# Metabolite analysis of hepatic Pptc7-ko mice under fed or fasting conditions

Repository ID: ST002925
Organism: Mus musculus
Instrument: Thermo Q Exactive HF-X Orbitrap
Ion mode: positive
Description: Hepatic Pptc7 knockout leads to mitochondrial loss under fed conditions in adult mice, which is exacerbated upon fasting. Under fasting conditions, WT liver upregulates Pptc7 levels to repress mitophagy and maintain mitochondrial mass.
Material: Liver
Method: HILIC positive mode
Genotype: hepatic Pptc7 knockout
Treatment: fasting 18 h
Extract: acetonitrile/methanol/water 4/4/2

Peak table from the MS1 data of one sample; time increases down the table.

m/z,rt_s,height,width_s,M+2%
124.1120,417,8.7e5,25,-
265.1540,417,7.5e5,15,-
356.2785,417,6.9e5,11,-
462.3932,417,5.4e5,9,-
138.0547,417,4.7e5,11,-
187.0532,417,4.1e5,8,-
480.3075,417,4.1e5,11,-
181.0280,417,2.8e6,26,-
104.1072,417,2.3e6,22,-
115.1230,417,1.9e6,6,-
332.0956,417,1.2e6,7,-
261.1626,417,9.6e5,9,-
222.0545,417,8.9e5,26,-
268.9978,417,8.4e5,17,-
454.2917,417,7.3e5,19,-
156.1016,417,7.2e5,9,-
931.5251,417,5.7e5,6,-
91.0546,417,4.5e5,10,-
817.0501,417,4.2e5,7,-
123.1168,417,4.2e5,8,-
307.0431,418,2.0e6,7,-
343.2947,418,8.7e5,6,-
74.0605,418,6.5e5,22,-
169.1332,418,5.8e5,10,-
240.2316,418,4.6e5,6,-
314.3409,418,3.4e5,12,-
306.2632,418,3.4e5,5,-
793.0527,418,3.4e5,6,-
256.2992,419,1.9e6,17,-
196.1804,419,1.4e6,9,-
885.5477,419,7.1e5,7,-
130.0861,419,6.6e5,9,-
884.5448,419,6.6e5,14,-
113.1074,419,6.2e5,27,-
165.1383,419,3.9e5,15,-
909.5437,420,3.3e6,8,-
125.1072,420,2.1e6,10,-
174.1485,420,2.0e6,13,-
240.1013,420,1.1e6,8,-
476.3000,420,8.8e5,9,-
852.5478,420,8.6e5,10,-
332.2787,420,5.5e5,9,-
860.5425,420,4.6e5,7,-
138.0426,420,4.5e5,8,-
267.1155,420,4.1e5,5,-
103.1313,420,3.7e5,2,-
925.5162,420,3.7e5,10,-
625.5177,421,1.6e6,5,-
904.5874,421,4.2e6,4,17
102.1279,421,2.8e6,10,-
818.5665,421,1.4e6,9,-
563.2640,421,6.0e5,5,-
391.3308,421,4.0e5,7,-
844.5240,422,3.7e6,9,-
887.5616,422,3.6e6,5,20
838.6269,422,2.2e6,8,-
792.5515,422,2.2e6,8,-
790.5723,422,1.9e6,6,-
818.6029,422,1.8e6,7,-
848.5522,422,1.0e6,8,-
132.0476,422,1.0e6,10,-
848.6124,422,1.0e6,6,-
808.0582,422,8.8e5,5,-
862.6272,422,8.2e5,4,-
911.5517,422,7.4e5,7,-
872.5543,422,7.0e5,6,-
363.2996,422,6.8e5,12,-
262.1908,422,6.0e5,11,-
806.0607,422,5.6e5,6,-
816.5471,422,5.5e5,10,-
860.6154,422,1.7e6,6,-
803.5390,422,1.2e6,8,-
795.5684,422,1.0e6,9,-
783.9900,422,5.6e5,7,-
206.0828,422,5.3e5,9,-
819.5685,423,1.1e6,6,-
800.9895,423,1.0e6,6,-
812.2033,423,9.8e5,6,-
781.1331,423,5.2e5,5,-
842.5621,423,4.2e5,10,-
766.5718,424,2.7e6,7,-
845.5280,424,2.0e6,9,-
826.5328,424,1.5e6,8,-
824.6157,424,1.5e6,7,-
772.5470,424,1.0e6,11,-
849.5578,424,1.0e6,6,-
849.6152,424,6.9e5,5,-
805.0572,424,6.2e5,10,-
794.6033,424,3.5e6,8,22
820.5212,424,3.4e6,8,-
768.5520,424,2.5e6,8,-
794.5659,424,2.4e6,7,-
792.5873,424,1.9e6,8,-
802.5346,424,1.8e6,9,-
599.5026,424,1.4e6,6,-
801.6183,424,1.2e6,8,-
774.5608,424,1.1e6,11,-
820.6190,424,7.7e5,8,-
800.5753,424,5.8e5,7,-
769.5911,425,1.1e6,8,-
102.0341,425,3.8e5,22,-
779.5392,427,2.9e6,12,-
768.5877,427,2.0e6,8,-
166.0260,427,5.7e5,11,-
794.0608,427,5.3e5,6,-
140.0104,427,7.4e5,9,-
124.9997,427,6.1e5,11,-
98.9844,427,4.9e5,6,-
231.1699,428,6.1e5,4,-
824.5516,428,9.8e5,8,-
797.5258,429,3.9e6,8,-
753.4788,429,2.1e6,3,-
800.6157,429,1.7e6,8,-
746.6044,429,1.6e6,5,-
764.7264,429,9.2e5,2,-
745.5898,429,5.3e5,6,-
718.5743,429,5.1e5,6,-
728.5212,429,4.5e5,6,-
753.5213,429,4.3e5,6,-
746.5667,430,3.9e6,6,17
763.7088,430,1.8e6,3,-
769.5563,430,1.4e6,12,-
575.5025,430,1.0e6,4,-
720.5890,430,7.7e5,7,-
718.5386,430,4.4e5,5,-
759.9267,430,1.7e6,7,-
794.5059,430,8.1e5,5,-
757.2352,430,5.9e5,6,-
862.5510,431,1.1e6,8,-
744.5868,431,9.4e5,8,-
138.0426,431,8.1e5,4,-
764.5949,431,8.0e5,10,-
747.6064,431,7.1e5,6,-
111.5193,431,4.4e5,10,-
188.0559,431,3.8e5,8,-
88.1124,431,1.1e6,11,-
123.0552,431,8.3e5,14,-
766.5328,431,5.3e5,9,-
706.5352,432,2.4e6,6,-
120.0807,432,1.8e6,3,-
178.0720,432,1.6e6,5,-
720.5525,432,1.0e6,6,-
781.0511,432,9.6e5,9,-
704.5204,432,4.4e5,3,-
114.0914,432,3.6e5,8,-
80.0499,432,3.5e5,10,-
158.1173,432,2.9e6,6,-
332.0956,432,1.6e6,4,-
148.0424,432,1.2e6,6,-
143.1177,432,1.0e6,9,-
782.0570,432,8.0e5,5,-
794.0600,432,6.4e5,7,-
130.1225,432,6.0e5,6,-
767.5366,432,4.2e5,5,-
128.1433,432,3.8e5,5,-
231.2508,432,3.6e5,7,-
124.0869,433,3.1e6,4,-
307.0432,433,2.5e6,4,-
186.1849,433,1.4e6,8,-
131.0814,433,9.1e5,6,-
130.0861,433,8.3e5,10,-
230.1859,433,5.2e5,6,-
807.0671,433,4.3e5,6,-
134.0963,433,4.3e5,9,-
116.1070,434,3.2e6,11,-
526.2913,434,5.8e5,7,-
681.4828,434,5.6e5,8,-
356.1559,434,3.8e5,5,-
158.1537,434,2.2e6,8,-
288.2525,434,1.1e6,10,-
415.2103,434,7.9e5,9,-
137.1071,434,7.6e5,9,-
244.2630,434,6.9e5,12,-
305.3027,434,6.2e5,17,-
139.1227,434,5.6e5,8,-
176.1278,434,5.4e5,7,-
146.9801,434,5.3e5,9,-
313.2841,434,4.7e5,9,-
184.1329,434,4.4e5,6,-
166.1337,434,3.7e5,5,-
169.1333,434,3.5e5,8,-
120.0808,435,4.2e6,8,-
111.0918,435,1.9e6,9,-
274.2734,435,1.8e6,9,-
165.1384,435,1.8e6,6,-
221.1694,435,1.1e6,6,-
212.0947,435,9.7e5,12,-
148.1118,435,8.7e5,7,-
132.1017,435,8.0e5,8,-
262.1909,435,6.0e5,11,-
302.3045,435,5.6e5,7,-
240.1015,435,5.5e5,9,-
100.1123,435,5.4e5,11,-
97.0763,435,4.5e5,10,-
197.1645,435,4.2e5,9,-
455.2952,435,4.2e5,8,-
334.2945,435,4.0e5,8,-
90.0553,435,3.7e5,12,-
343.2949,435,3.5e5,5,-
441.3313,435,2.2e6,7,9
502.2768,435,1.2e6,6,-
177.1383,435,1.2e6,9,-
891.5419,435,6.8e5,3,-
112.0870,435,6.1e5,11,-
881.5012,435,4.0e5,7,-
290.2686,435,3.8e5,7,-
303.1989,435,3.6e5,8,-
157.1333,435,3.5e5,11,-
865.5264,436,2.5e6,6,-
194.1384,436,1.6e6,7,-
889.5258,436,1.4e6,4,-
913.5275,436,1.1e6,7,-
793.0527,436,6.4e5,6,-
480.3080,436,5.7e5,9,-
893.5568,436,5.6e5,4,-
115.1230,436,5.6e5,10,-
284.9717,436,5.0e5,14,-
255.2188,436,4.9e5,6,-
194.1648,436,4.8e5,10,-
196.1805,436,4.7e5,8,-
476.2741,436,4.5e5,7,-
472.3413,436,4.4e5,6,-
917.5558,436,4.0e5,7,-
230.1495,436,3.6e5,6,-
504.3042,436,3.5e5,6,-
346.3309,436,3.4e5,8,-
245.1855,436,3.5e6,10,-
376.2585,436,2.1e6,10,-
454.2917,436,1.8e6,10,-
107.9670,436,1.5e6,7,-
685.4348,436,1.3e6,7,-
482.3233,436,1.2e6,8,-
680.4780,436,1.0e6,9,-
393.2851,436,8.9e5,10,-
236.1752,436,8.4e5,8,-
398.2407,436,6.4e5,7,-
151.1227,436,6.1e5,8,-
212.1178,436,5.8e5,8,-
162.1486,436,4.6e5,8,-
453.1665,436,4.2e5,6,-
473.2638,436,4.2e5,6,-
708.5109,436,3.7e5,6,-
721.5056,437,1.9e6,6,13
156.1129,437,1.7e6,7,-
148.9931,437,1.4e6,7,-
216.1202,437,1.1e6,7,-
288.2890,437,8.3e5,9,-
253.2381,437,7.4e5,6,-
701.4089,437,6.1e5,7,-
156.1016,437,5.8e5,10,-
101.0712,437,5.0e5,9,-
155.1176,437,5.0e5,10,-
509.4307,437,4.9e5,8,-
534.3031,437,4.8e5,6,-
478.2924,437,4.8e5,8,-
180.1491,437,3.9e5,8,-
184.1442,437,3.4e5,7,-
115.0867,438,9.3e5,7,-
123.9407,438,4.1e5,8,-
74.0969,438,1.8e6,10,-
186.9950,438,1.8e6,10,-
876.5494,438,5.7e5,2,-
110.0966,438,4.7e5,8,-
463.3268,438,4.3e5,6,-
437.1929,438,3.9e5,8,-
170.1285,438,3.9e5,6,-
366.3359,438,3.8e5,6,-
163.1227,438,3.6e5,7,-
878.5664,438,3.4e5,3,-
446.3251,439,2.8e6,10,-
449.3442,439,2.2e6,6,-
454.3881,439,1.2e6,7,-
452.3725,439,1.1e6,7,-
268.9978,439,1.1e6,9,-
172.0940,439,9.5e5,7,-
812.5445,439,6.7e5,2,-
450.3571,439,5.9e5,10,-
377.2621,439,4.7e5,8,-
333.3338,439,4.1e5,11,-
882.5953,439,4.0e5,2,-
342.3359,439,4.0e5,10,-
816.5872,439,3.6e5,4,-
281.9515,439,3.5e5,4,-
104.1072,439,2.3e6,11,-
202.9689,439,5.5e5,11,-
941.5551,439,3.7e5,3,-
116.0707,439,3.4e5,8,-
852.5482,440,1.4e6,3,-
790.5730,440,1.4e6,3,-
860.6141,440,1.3e6,3,-
870.5398,440,1.2e6,3,-
102.0340,440,6.8e5,10,-
766.5723,440,2.9e6,2,-
872.5539,440,1.9e6,4,-
818.6035,440,1.7e6,3,-
824.6142,440,1.4e6,3,-
848.6111,440,1.1e6,3,-
842.5623,440,8.9e5,3,-
820.6190,440,8.2e5,3,-
831.0659,440,7.7e5,2,-
429.3769,440,7.1e5,13,-
819.0635,440,4.4e5,5,-
830.0591,440,4.0e5,2,-
846.5934,440,3.8e5,2,-
818.5644,441,2.2e6,4,-
848.5536,441,1.6e6,3,-
826.5326,441,1.3e6,4,-
794.6031,441,3.1e6,5,24
422.7608,441,8.8e5,4,-
792.5870,442,1.3e6,5,-
816.5475,442,8.8e5,3,-
904.5325,442,5.1e5,3,-
792.5517,443,3.1e6,3,-
910.5499,443,8.2e5,5,-
880.5347,443,7.3e5,3,-
768.5512,443,3.4e6,2,-
768.5880,443,2.8e6,3,12
802.5347,443,2.5e6,4,-
410.7607,443,1.3e6,2,-
886.5508,443,9.3e5,4,-
794.0619,443,8.9e5,2,-
840.6195,443,7.4e5,3,-
806.0577,443,6.3e5,4,-
800.6154,444,1.9e6,4,-
335.2684,444,1.5e6,10,-
156.1128,444,4.2e5,4,-
824.5514,444,1.5e6,2,-
801.5425,444,5.2e5,3,-
428.3730,445,1.8e6,13,-
794.5056,445,8.9e5,4,-
791.5505,445,8.4e5,3,-
783.0612,445,4.5e5,3,-
759.9263,445,1.3e6,3,-
742.5358,445,5.5e5,5,-
140.0104,445,5.1e5,8,-
878.5227,445,3.7e5,4,-
769.5556,446,2.2e6,6,-
816.6195,446,1.7e6,3,29
763.7060,446,1.3e6,3,-
753.4751,446,1.3e6,3,-
779.0494,446,7.2e5,2,-
818.5429,446,6.6e5,2,-
788.5389,446,6.0e5,4,-
840.5603,446,5.0e5,4,-
124.9997,446,5.0e5,8,-
166.0260,446,3.7e5,7,-
746.5665,446,4.2e6,3,17
398.7609,446,2.4e6,4,-
781.0502,446,2.1e6,3,-
856.5370,446,2.0e6,4,-
777.5386,446,1.6e6,3,-
774.5609,446,1.6e6,3,-
746.6037,446,1.3e6,3,-
875.5056,446,1.2e6,4,-
787.0257,446,1.2e6,2,-
728.5209,446,7.3e5,4,-
776.5763,446,5.3e5,2,-
862.5516,447,2.4e6,5,-
752.5195,447,1.8e6,3,-
139.0176,447,1.2e6,35,-
766.5328,447,1.1e6,4,-
767.5392,447,8.6e5,2,-
185.0210,447,7.2e5,40,-
241.0250,448,1.8e6,14,-
865.5257,448,1.2e6,5,24
720.5513,448,1.1e6,3,-
414.3570,448,9.7e5,6,-
651.5329,448,6.9e5,6,-
770.5063,448,6.5e5,2,-
720.5889,448,6.0e5,3,-
772.5192,448,5.3e5,2,-
139.9876,448,5.1e5,14,-
821.5261,448,4.1e5,4,-
718.5371,448,4.1e5,2,-
860.5344,448,3.7e5,4,-
200.9962,448,4.1e6,14,-
412.3412,448,1.3e6,5,-
225.0290,448,1.1e6,17,-
240.0272,448,1.0e6,12,-
79.9901,448,9.4e5,3,-
838.5501,448,8.1e5,8,-
158.9720,448,6.0e5,17,-
704.5198,448,5.7e5,3,-
357.9871,448,4.4e5,7,-
387.2496,448,4.4e5,4,-
180.0440,448,4.3e5,34,-
242.0225,448,4.3e5,9,-
706.5365,449,2.2e6,3,-
339.0169,449,7.1e5,10,-
100.1123,449,6.9e5,4,-
184.0026,449,5.4e5,14,-
844.5237,449,4.9e5,6,-
362.9563,449,4.8e5,8,-
438.2973,449,4.3e5,4,-
856.5791,449,3.4e5,6,-
420.3078,449,3.7e6,5,-
808.5125,449,1.5e6,8,-
384.3098,449,5.2e5,7,-
360.9574,449,4.6e5,7,-
322.9781,449,4.1e5,7,-
